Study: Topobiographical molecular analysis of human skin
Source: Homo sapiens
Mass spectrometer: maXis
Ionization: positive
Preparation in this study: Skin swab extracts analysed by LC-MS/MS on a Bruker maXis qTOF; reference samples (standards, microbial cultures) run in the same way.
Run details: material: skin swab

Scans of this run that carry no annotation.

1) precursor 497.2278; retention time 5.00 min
178.168 26
187.107 35
261.110 100
262.113 39
288.129 27
303.109 38
319.224 26
361.215 28
444.743 27
451.164 29

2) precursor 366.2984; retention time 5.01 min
119.010 15
149.010 15
187.783 17
211.122 14
243.096 22
268.131 14
303.192 15
305.151 14
348.253 100
349.251 45

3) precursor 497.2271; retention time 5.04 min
152.113 39
216.190 35
233.090 36
247.170 57
249.190 36
261.108 100
262.110 60
342.133 39
395.678 37
479.302 48

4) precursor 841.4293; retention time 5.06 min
95.053 62
131.089 64
199.114 100
209.131 70
279.179 62
309.193 62
339.197 68
362.171 77
461.294 68
837.505 60

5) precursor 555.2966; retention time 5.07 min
143.105 88
173.133 59
221.115 78
261.107 63
279.192 78
294.216 100
364.111 67
495.219 90
521.348 73
552.320 84

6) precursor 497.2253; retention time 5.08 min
108.058 18
109.030 17
123.119 17
157.102 17
233.078 19
261.106 100
261.163 18
353.674 17
443.261 27
460.317 17

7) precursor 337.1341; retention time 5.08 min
108.042 20
109.100 19
119.082 18
193.136 21
223.160 20
234.111 19
235.007 19
314.048 19
335.177 47
335.219 100

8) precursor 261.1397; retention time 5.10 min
117.961 47
164.056 55
183.112 53
196.979 47
208.030 53
225.183 47
227.883 47
229.191 47
240.155 57
259.091 100

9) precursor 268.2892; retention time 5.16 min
105.068 30
107.083 43
135.081 86
169.051 100
178.056 72
179.058 27
191.045 27
204.040 27
233.051 38
236.088 39

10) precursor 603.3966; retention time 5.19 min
227.127 44
261.107 32
365.134 50
397.221 42
398.225 26
415.232 100
416.237 34
549.313 20
567.312 52
585.326 43

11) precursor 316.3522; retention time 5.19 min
105.033 25
106.090 13
148.838 9
149.060 100
150.063 12
203.062 7
263.231 7
269.269 7
278.218 8
279.235 9

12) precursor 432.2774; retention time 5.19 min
107.085 13
119.086 100
119.106 16
120.086 12
129.052 13
135.082 21
139.077 9
281.141 30
349.131 10
415.211 44

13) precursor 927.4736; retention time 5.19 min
237.127 28
253.177 25
297.096 34
305.192 28
333.164 32
507.235 34
566.974 25
628.284 42
923.014 100
924.008 27

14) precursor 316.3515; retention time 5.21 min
105.033 32
149.060 100
150.063 14
155.004 8
259.079 9
264.138 9
277.212 13
283.183 11
306.166 9
314.323 16

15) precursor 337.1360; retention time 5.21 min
105.031 7
135.083 6
181.086 6
262.225 6
275.210 6
283.136 6
296.047 6
321.258 6
330.213 6
335.218 100

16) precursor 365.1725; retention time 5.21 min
110.075 54
192.082 52
236.109 52
243.098 100
309.323 48
323.080 76
345.215 48
357.224 60
363.194 80
363.223 68

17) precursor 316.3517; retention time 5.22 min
105.033 40
106.047 7
106.086 10
119.084 6
135.041 6
149.060 100
150.063 17
163.075 10
279.228 9
281.210 18

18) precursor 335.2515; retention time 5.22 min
105.032 35
145.051 35
149.058 56
150.062 76
209.081 35
211.115 33
249.146 35
253.003 35
264.212 33
333.199 100

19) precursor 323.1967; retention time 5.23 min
132.057 19
133.064 35
147.080 19
151.076 33
176.085 31
177.091 31
243.106 21
259.169 25
321.109 100
321.203 29

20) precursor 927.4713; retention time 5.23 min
123.039 43
143.081 46
155.084 52
185.100 40
185.136 46
341.932 69
447.222 40
747.328 52
923.016 100
924.011 83

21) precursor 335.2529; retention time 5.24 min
106.035 34
121.038 30
127.106 34
146.061 30
150.065 100
195.109 34
209.116 34
265.079 32
297.150 33
320.219 33

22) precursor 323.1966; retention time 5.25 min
95.086 5
164.092 5
190.098 5
191.110 6
203.104 7
231.073 6
307.190 5
308.296 10
321.109 100
321.203 29

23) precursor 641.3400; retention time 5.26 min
105.066 78
129.069 66
143.084 100
166.089 53
199.143 53
295.216 66
355.183 57
365.129 55
427.274 55
638.378 60

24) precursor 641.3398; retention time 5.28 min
115.056 63
117.070 100
131.082 60
199.152 44
217.161 49
331.186 47
337.102 43
365.129 47
581.252 43
639.320 46

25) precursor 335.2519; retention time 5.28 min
109.069 48
149.063 67
150.060 53
151.063 40
155.105 41
160.986 48
205.192 41
239.974 45
304.363 43
333.208 100

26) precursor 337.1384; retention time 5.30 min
145.085 14
196.121 14
201.182 15
207.099 15
216.152 15
222.134 15
312.152 17
320.266 16
335.179 14
335.217 100

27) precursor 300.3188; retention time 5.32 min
107.088 4
135.110 3
163.074 5
194.204 4
252.267 10
264.271 11
281.208 6
282.279 100
283.282 35
284.282 4

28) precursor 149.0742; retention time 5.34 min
98.083 4
105.033 100
106.035 12
107.044 3
107.903 4
120.086 4
121.102 4

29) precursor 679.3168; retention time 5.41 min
223.026 6
252.990 7
337.105 84
338.105 27
363.204 10
365.135 100
365.229 9
366.137 29
367.137 15
534.130 7

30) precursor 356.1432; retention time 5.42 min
105.034 21
117.946 9
130.098 11
149.059 100
163.077 9
166.102 10
261.006 10
261.173 9
267.142 9
354.123 9

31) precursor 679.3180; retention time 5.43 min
155.135 6
337.103 64
338.108 14
339.109 7
365.137 100
366.137 22
367.139 7
396.224 5
497.761 5
677.391 6

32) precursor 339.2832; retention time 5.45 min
117.008 2
337.104 100
337.227 3
337.274 3

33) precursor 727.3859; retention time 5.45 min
93.068 62
105.068 79
107.087 100
121.101 87
149.093 74
170.111 70
301.135 62
313.203 75
434.071 62
487.231 72

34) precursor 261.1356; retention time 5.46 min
109.100 25
111.116 23
119.087 22
147.117 22
149.142 22
171.106 23
225.180 40
258.277 41
259.086 24
259.281 100

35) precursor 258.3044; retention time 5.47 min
94.072 26
109.105 24
163.074 100
171.099 31
178.057 21
211.136 23
223.133 23
239.116 25
240.261 36
248.137 26

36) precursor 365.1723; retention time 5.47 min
116.057 48
147.116 46
205.170 44
226.134 52
243.097 56
245.195 54
267.157 100
271.171 46
327.375 48
363.141 50

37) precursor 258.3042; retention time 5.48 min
105.029 30
135.004 29
159.112 33
163.074 100
163.148 37
165.079 29
183.173 49
201.120 30
239.205 29
240.267 40

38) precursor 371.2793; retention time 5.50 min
109.101 54
125.096 91
127.110 69
171.100 100
189.111 44
198.086 29
211.093 30
227.128 67
251.168 29
311.123 32

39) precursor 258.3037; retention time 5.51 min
105.032 72
117.068 65
161.135 65
163.075 100
165.145 60
179.967 50
184.068 50
212.154 60
240.226 50
240.270 87

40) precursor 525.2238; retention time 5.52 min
145.100 69
155.110 69
163.072 82
261.108 100
291.229 95
318.141 77
347.124 72
360.277 69
472.131 82
489.364 82

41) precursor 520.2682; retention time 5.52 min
105.034 35
149.059 100
193.086 39
194.087 17
278.203 11
293.101 46
294.100 12
337.125 22
339.124 10
518.308 12

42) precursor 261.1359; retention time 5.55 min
113.061 43
115.074 41
121.067 43
147.075 51
179.986 41
207.168 43
225.145 100
227.173 41
245.189 43
259.279 41

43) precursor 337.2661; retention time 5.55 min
122.060 35
132.981 34
141.089 34
209.101 39
275.200 35
294.124 35
317.241 38
335.126 35
335.185 52
335.217 100

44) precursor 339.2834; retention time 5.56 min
105.031 4
121.100 3
125.090 3
135.078 3
295.157 3
317.177 5
323.106 3
332.674 3
337.105 100
337.233 5

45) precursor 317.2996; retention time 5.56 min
105.033 48
106.036 12
121.101 18
149.059 100
150.062 29
155.143 17
245.227 21
263.236 23
279.234 12
281.245 14

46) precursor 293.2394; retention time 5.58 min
95.048 37
145.099 38
149.092 37
155.105 53
161.133 46
163.109 68
223.132 100
275.199 97
276.201 53
277.216 73

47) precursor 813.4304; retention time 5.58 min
105.068 58
117.068 100
143.085 46
231.136 47
251.177 53
311.206 76
370.667 47
453.221 61
620.746 54
732.320 56

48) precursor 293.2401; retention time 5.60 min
117.067 13
127.110 14
137.093 13
151.111 100
161.104 13
177.130 17
223.129 18
275.199 25
277.214 13
291.197 16

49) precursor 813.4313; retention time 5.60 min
105.072 54
170.107 58
181.098 54
183.117 68
251.180 100
311.191 64
633.295 64
753.342 54
763.309 58
810.403 56

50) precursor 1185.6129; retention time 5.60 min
219.112 50
765.351 63
885.381 66
945.401 36
1005.425 100
1006.448 48
1007.366 37
1067.456 42
1126.453 42
1181.530 59

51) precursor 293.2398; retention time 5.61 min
95.084 25
149.096 19
151.112 100
177.124 37
203.144 21
209.119 25
241.198 21
275.200 39
277.178 30
291.195 33

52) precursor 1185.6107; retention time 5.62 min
705.323 58
765.345 71
825.358 100
885.388 65
945.402 64
1005.426 74
1006.436 65
1065.462 72
1126.469 67
1182.559 67

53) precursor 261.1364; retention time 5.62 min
115.080 96
135.110 80
139.072 88
187.129 76
207.141 80
221.097 92
243.210 84
245.114 92
245.186 88
259.156 100

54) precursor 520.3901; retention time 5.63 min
117.093 27
125.001 43
163.075 77
164.076 24
184.072 100
252.141 20
323.143 21
369.126 21
503.227 24
518.319 19

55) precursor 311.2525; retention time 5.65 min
99.046 13
141.129 13
193.137 8
211.134 12
246.121 8
275.195 10
291.208 13
293.212 100
294.214 19
295.226 9

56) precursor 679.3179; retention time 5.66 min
231.143 8
337.104 50
338.105 9
363.213 10
365.136 100
366.138 35
477.538 11
519.182 8
677.392 14
677.430 16

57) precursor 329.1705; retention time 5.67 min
105.033 28
119.049 19
134.123 7
149.060 100
163.072 30
247.207 13
293.206 7
295.213 8
309.197 7
326.771 7

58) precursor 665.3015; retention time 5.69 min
124.032 5
337.105 50
338.106 19
339.115 13
341.280 6
351.120 100
352.119 28
353.120 12
354.078 6
354.127 8

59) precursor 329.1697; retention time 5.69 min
91.055 9
105.034 21
119.049 15
127.077 6
149.059 100
163.074 25
164.079 14
250.145 6
285.187 6
293.209 6

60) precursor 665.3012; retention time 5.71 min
137.059 8
161.130 8
229.995 8
317.093 10
337.105 79
338.112 33
351.120 100
352.125 28
365.133 11
401.314 8

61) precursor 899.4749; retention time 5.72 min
105.066 64
107.091 81
158.101 60
179.081 68
197.127 74
284.154 66
337.214 57
539.260 100
541.272 60
897.500 64

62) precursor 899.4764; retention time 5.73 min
221.133 56
277.191 61
337.213 100
383.107 44
415.259 44
540.255 49
599.270 48
719.321 46
744.366 46
818.402 56

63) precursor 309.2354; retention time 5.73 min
112.970 6
124.047 8
193.123 100
194.128 25
214.935 6
215.175 8
247.203 10
275.198 14
291.191 10
293.212 13

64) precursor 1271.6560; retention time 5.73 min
297.160 43
421.346 38
911.407 38
971.416 36
1031.450 62
1091.457 42
1091.480 49
1151.483 88
1211.510 100
1212.521 50

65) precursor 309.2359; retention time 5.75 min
123.046 12
142.937 6
159.030 7
177.127 6
193.122 100
194.128 15
291.197 11
292.200 7
293.212 14
297.952 7

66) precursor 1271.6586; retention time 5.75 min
131.084 68
169.101 68
625.326 57
649.343 57
912.394 60
1031.463 60
1092.491 70
1151.506 58
1212.519 57
1267.584 100

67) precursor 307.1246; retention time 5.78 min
105.034 37
135.081 12
153.090 14
163.074 100
164.079 11
165.092 28
179.108 11
245.191 30
263.198 21
291.194 99

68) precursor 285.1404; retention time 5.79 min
98.985 7
105.033 38
109.100 7
117.088 4
163.076 100
164.080 18
217.191 6
232.138 4
266.152 4
271.220 5

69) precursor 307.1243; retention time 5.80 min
105.035 22
125.099 12
163.076 100
164.079 17
177.092 11
193.119 17
244.100 13
253.161 12
291.191 42
305.209 20

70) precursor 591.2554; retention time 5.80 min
105.032 12
293.177 9
307.093 100
308.096 24
335.192 7
337.102 17
360.724 7
433.299 7
451.325 7
557.320 6

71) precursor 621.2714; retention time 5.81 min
193.120 8
225.124 9
274.086 9
290.161 9
337.103 100
338.107 14
465.205 8
501.285 9
619.288 9
619.391 9

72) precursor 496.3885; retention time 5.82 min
104.107 56
124.999 44
155.108 46
166.059 46
184.073 100
239.235 55
293.210 41
339.714 33
461.294 41
478.325 36

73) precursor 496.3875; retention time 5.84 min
104.107 84
111.078 30
125.003 38
184.072 100
185.077 33
189.049 22
249.131 23
261.110 38
346.165 26
478.323 44

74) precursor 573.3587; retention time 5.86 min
155.012 11
261.108 34
313.274 100
314.275 21
335.072 10
337.106 49
338.116 11
365.138 10
537.279 14
555.293 14

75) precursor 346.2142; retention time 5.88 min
106.036 60
129.035 42
154.064 79
163.076 100
164.073 57
181.204 37
182.061 58
222.091 51
227.023 39
290.120 49

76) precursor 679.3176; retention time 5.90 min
105.034 7
317.178 10
335.190 7
337.105 100
337.195 11
338.108 35
339.107 10
365.135 91
366.136 25
367.136 8

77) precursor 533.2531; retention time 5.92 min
105.032 6
163.075 11
362.127 100
363.127 8
381.101 5
503.138 24
504.140 10
505.149 4
531.322 4
531.367 13

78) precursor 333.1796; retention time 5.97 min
105.034 15
149.025 5
149.059 100
150.067 12
253.213 11
253.240 5
271.220 5
291.194 4
292.123 5
292.690 4

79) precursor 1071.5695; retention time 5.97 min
193.100 71
224.120 60
311.193 58
330.242 58
369.202 56
651.315 100
712.354 62
771.348 58
831.416 98
1067.476 71

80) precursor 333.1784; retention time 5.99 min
105.034 24
107.083 5
149.059 100
150.063 21
253.213 6
284.117 5
291.194 6
312.328 11
313.329 10
314.337 6

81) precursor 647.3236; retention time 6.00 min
149.062 8
330.336 9
333.150 19
334.150 21
337.104 100
338.106 40
357.033 8
380.120 8
471.285 8
614.742 7

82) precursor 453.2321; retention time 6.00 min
100.987 38
133.084 46
141.111 58
167.067 38
204.103 42
223.980 37
232.133 41
254.139 63
295.069 100
296.068 39

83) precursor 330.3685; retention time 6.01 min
105.034 11
149.060 100
150.064 7
177.005 6
177.164 6
264.013 6
310.082 6
312.324 49
313.334 13
316.141 6

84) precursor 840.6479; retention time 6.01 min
133.086 77
223.154 88
233.193 100
243.113 77
275.239 82
278.223 82
545.350 79
555.220 82
825.549 88
838.315 79

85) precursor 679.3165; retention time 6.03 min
163.077 5
337.103 43
337.196 10
338.108 17
339.190 5
365.136 100
366.140 21
367.139 11
676.316 7
677.408 6

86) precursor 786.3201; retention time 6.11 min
105.031 10
160.990 13
163.076 17
319.043 8
443.078 12
444.095 100
445.098 31
462.104 61
463.103 24
494.068 9

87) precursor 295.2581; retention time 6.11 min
107.086 42
125.095 18
133.098 16
151.111 73
161.136 17
179.003 19
179.140 18
231.211 19
277.216 100
278.216 28

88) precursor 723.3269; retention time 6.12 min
163.074 2
362.140 3
381.109 100
382.113 26
383.110 15
384.111 2

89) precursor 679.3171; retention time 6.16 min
281.289 3
337.106 40
337.230 4
338.109 14
339.108 3
365.136 100
366.136 29
534.245 3
599.394 3
677.449 4

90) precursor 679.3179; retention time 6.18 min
271.167 3
325.195 3
337.105 42
338.103 11
339.111 4
355.211 3
365.136 100
365.444 3
366.138 20
600.477 3

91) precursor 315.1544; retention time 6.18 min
97.105 6
105.032 17
106.035 13
149.059 100
150.062 16
191.840 6
193.156 6
273.139 7
279.233 8
296.228 6

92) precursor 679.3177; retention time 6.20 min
223.192 2
261.106 3
319.185 3
337.106 27
338.108 15
339.111 5
365.135 100
366.138 19
677.272 3
677.374 3

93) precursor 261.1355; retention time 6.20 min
105.070 53
109.103 51
112.050 53
123.117 51
129.053 56
133.101 100
149.131 49
175.153 60
241.149 69
259.223 60

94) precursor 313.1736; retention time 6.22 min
91.054 21
105.033 22
135.042 14
148.959 10
149.023 71
149.058 100
150.023 14
153.125 14
263.234 13
295.158 13

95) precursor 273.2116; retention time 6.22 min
142.076 24
143.082 25
148.125 22
157.100 24
182.111 27
197.133 47
198.135 24
225.127 67
255.174 100
256.178 30

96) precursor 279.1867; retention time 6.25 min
121.028 13
149.023 100
149.138 5
150.026 12
151.112 6
167.033 8
205.085 5
245.225 4
257.143 4
263.234 6

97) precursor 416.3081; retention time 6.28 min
109.104 4
133.086 7
141.110 6
151.097 23
215.016 4
279.102 5
319.284 100
319.384 4
320.290 27
336.309 5

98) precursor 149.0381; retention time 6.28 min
93.033 7
105.035 14
105.070 5
107.909 5
111.047 4
121.028 100
122.034 9
126.044 4
130.014 6
147.072 5

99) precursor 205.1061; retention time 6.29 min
105.033 7
113.965 7
147.968 8
149.022 100
149.098 8
150.026 22
166.977 9
167.919 7
191.146 7
203.181 15

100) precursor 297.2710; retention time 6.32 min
109.101 29
127.112 28
153.131 24
155.143 27
169.123 100
193.160 29
197.155 24
209.154 19
277.216 52
279.231 85

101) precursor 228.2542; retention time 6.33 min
102.092 33
118.099 35
119.951 28
128.951 33
133.099 33
149.057 63
149.127 29
151.039 100
186.957 28
195.111 31

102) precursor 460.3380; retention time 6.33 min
99.044 7
126.039 8
133.082 11
145.032 8
147.125 7
195.124 12
257.250 7
363.310 100
364.310 27
380.339 9

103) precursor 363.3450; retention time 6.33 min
105.035 34
106.040 51
110.978 28
163.075 100
164.077 52
195.117 49
232.072 44
243.100 43
244.107 33
262.982 31

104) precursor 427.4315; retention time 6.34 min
131.969 2
266.288 2
324.326 100
325.327 29
326.335 3
327.332 2
350.168 2
369.160 2
385.200 2

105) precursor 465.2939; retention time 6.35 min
105.037 6
123.079 6
175.137 7
192.110 7
291.189 6
332.312 6
364.304 7
385.294 100
386.295 20
441.228 7

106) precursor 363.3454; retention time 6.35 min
105.034 100
106.043 34
163.076 45
164.080 64
165.076 58
177.114 39
195.126 32
197.792 34
207.177 34
235.162 34

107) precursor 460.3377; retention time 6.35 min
121.067 10
151.095 13
163.075 11
195.123 23
221.148 12
303.203 11
363.311 100
364.312 54
380.340 20
453.304 10

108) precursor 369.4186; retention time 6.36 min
106.085 29
126.097 48
259.169 28
308.177 30
317.185 45
324.328 100
325.333 45
327.194 36
329.223 31
345.201 33

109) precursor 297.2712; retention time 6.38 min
109.102 10
139.111 12
141.129 10
169.159 52
170.165 8
183.138 100
184.141 17
251.237 86
252.240 16
279.231 29

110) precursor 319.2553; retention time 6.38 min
120.082 78
123.117 78
155.090 96
183.136 78
299.279 74
301.222 100
317.167 81
317.210 100

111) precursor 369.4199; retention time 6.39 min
123.077 15
207.056 20
223.115 19
255.177 16
318.879 18
324.327 100
325.321 16
327.193 29
367.144 34
367.321 35

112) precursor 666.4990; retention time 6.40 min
124.118 5
125.000 18
143.106 6
184.073 100
366.144 5
369.286 5
421.236 5
520.256 5
646.894 5
652.500 5

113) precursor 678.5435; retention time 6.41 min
121.064 8
143.088 8
175.098 9
337.105 52
338.108 25
365.134 100
366.137 28
379.144 8
661.443 24
662.463 14

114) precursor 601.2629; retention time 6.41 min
113.136 13
143.106 13
149.055 19
163.075 16
199.126 13
233.076 20
261.116 20
365.136 100
366.136 22
422.359 17

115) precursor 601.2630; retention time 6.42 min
149.059 45
163.076 14
261.108 41
308.208 14
365.132 100
366.141 23
422.355 15
570.342 20
593.916 26
594.421 18

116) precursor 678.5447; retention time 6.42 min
133.086 6
184.071 6
337.104 45
338.107 10
339.112 6
365.136 100
366.139 16
367.144 10
379.157 8
662.451 9

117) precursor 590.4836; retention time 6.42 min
103.057 25
133.087 34
211.145 29
291.233 53
335.262 29
379.153 26
447.256 42
573.396 85
574.398 100
588.361 29

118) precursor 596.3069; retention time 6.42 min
105.033 84
142.059 51
149.059 100
163.074 89
194.092 63
204.999 41
296.194 40
329.234 44
341.106 58
509.273 84
